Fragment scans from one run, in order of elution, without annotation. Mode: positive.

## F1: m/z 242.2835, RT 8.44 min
strong (>30%): 242.2841
medium (5-30%): 85.1007 113.0176 167.0755 198.0781 223.1647
weak (<5%): 129.0292 145.0371 151.0300 154.0518

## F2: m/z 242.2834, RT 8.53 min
strong (>30%): 242.2807
medium (5-30%): 113.0086 129.0452 146.0811 161.0949 162.0872 164.1149 184.0842 197.0895 212.1138 227.1474
weak (<5%): 95.0059 115.0098 145.0444 221.1432 240.1245

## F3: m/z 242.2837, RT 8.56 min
strong (>30%): 242.2847
medium (5-30%): 95.0209 105.0695 110.9704 113.0163 129.0474 131.0271 144.0506
weak (<5%): 95.0575 121.0531 131.0427 159.0663 202.0913 203.1299

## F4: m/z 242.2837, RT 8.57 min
strong (>30%): 242.2850
medium (5-30%): 85.0994 113.0055 129.0489 131.0246 162.1176 202.0994
weak (<5%): 95.8984 95.9144 123.0718 132.0777 137.0523 158.0697 159.0657 160.0864 169.0750 169.1828 199.0704 207.1320 211.0929 212.1117

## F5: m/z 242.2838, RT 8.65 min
strong (>30%): 242.2843
medium (5-30%): 75.0237 85.0967 113.0190 115.0703 131.0228 184.1264
weak (<5%): 86.1036 111.0321 129.0455 133.0197 161.1008 202.1434

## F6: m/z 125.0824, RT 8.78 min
strong (>30%): 83.0608 97.0434 108.0530 119.9557
medium (5-30%): 102.9540 116.9695

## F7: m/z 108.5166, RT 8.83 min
strong (>30%): 106.0129 107.0111
medium (5-30%): 88.0066 89.9051 89.9520 91.9634 101.9458

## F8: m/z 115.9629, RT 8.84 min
strong (>30%): 74.9366 92.9478
medium (5-30%): 102.9417 110.9578 112.9536 115.9629
weak (<5%): 76.9319

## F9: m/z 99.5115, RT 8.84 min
strong (>30%): 85.9988 88.0021 97.0072 98.0075
medium (5-30%): 74.9329 77.0471 90.9411

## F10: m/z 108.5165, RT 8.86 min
strong (>30%): 97.0093 106.0134
medium (5-30%): 92.9473 93.0053 99.0094 104.9484

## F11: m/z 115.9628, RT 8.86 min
strong (>30%): 74.9367 92.9468
medium (5-30%): 93.9554 102.9424 110.9577 115.9629

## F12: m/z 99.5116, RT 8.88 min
strong (>30%): 97.0098
medium (5-30%): 75.9444 78.9995 88.0029 92.9471

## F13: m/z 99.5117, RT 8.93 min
strong (>30%): 97.0099
medium (5-30%): 74.9365 76.9932 88.0043 92.9455 98.0062

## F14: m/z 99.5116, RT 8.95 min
strong (>30%): 80.9721 88.0032 92.9461 97.0089

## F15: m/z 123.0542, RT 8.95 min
strong (>30%): 80.0498 123.0543
medium (5-30%): 78.0324 80.9300 116.9610 117.9521
weak (<5%): 82.9286 96.0403 108.9393

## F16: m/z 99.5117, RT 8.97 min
strong (>30%): 74.9333 89.0095 97.0087

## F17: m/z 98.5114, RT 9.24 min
strong (>30%): 87.0036 90.9486 96.0083
medium (5-30%): 74.9351 77.0702 86.9258 89.9616 92.9451 93.0086 96.1221

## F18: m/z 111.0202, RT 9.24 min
strong (>30%): 87.0034 96.0091 97.0079 106.0133
medium (5-30%): 78.9981 85.9371 88.0048 88.9527 90.9467 97.0939 98.0037 99.9481 105.0134 106.9650 107.0107 108.9577
weak (<5%): 99.9239

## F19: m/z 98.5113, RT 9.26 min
strong (>30%): 87.0031 90.9444 96.0090
medium (5-30%): 74.9386 74.9982 84.0031 89.9506 93.0051 95.0120 96.1237

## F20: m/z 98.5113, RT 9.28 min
strong (>30%): 87.0039 90.9467 96.0088
medium (5-30%): 74.9984 78.0000 84.0041 87.0833 88.0218 88.9474 89.9516 93.0067

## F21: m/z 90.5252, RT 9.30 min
strong (>30%): 79.0108 81.9366 88.0248

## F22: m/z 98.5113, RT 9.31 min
strong (>30%): 87.0044 90.9476 96.0091
medium (5-30%): 74.9288 74.9980 83.9418 91.0076 92.9467 95.0136 97.0086

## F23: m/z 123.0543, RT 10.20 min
strong (>30%): 80.0479 123.0540
medium (5-30%): 78.0351 96.0417 106.0290
weak (<5%): 88.9944

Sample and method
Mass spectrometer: maXis
Run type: blank
Title: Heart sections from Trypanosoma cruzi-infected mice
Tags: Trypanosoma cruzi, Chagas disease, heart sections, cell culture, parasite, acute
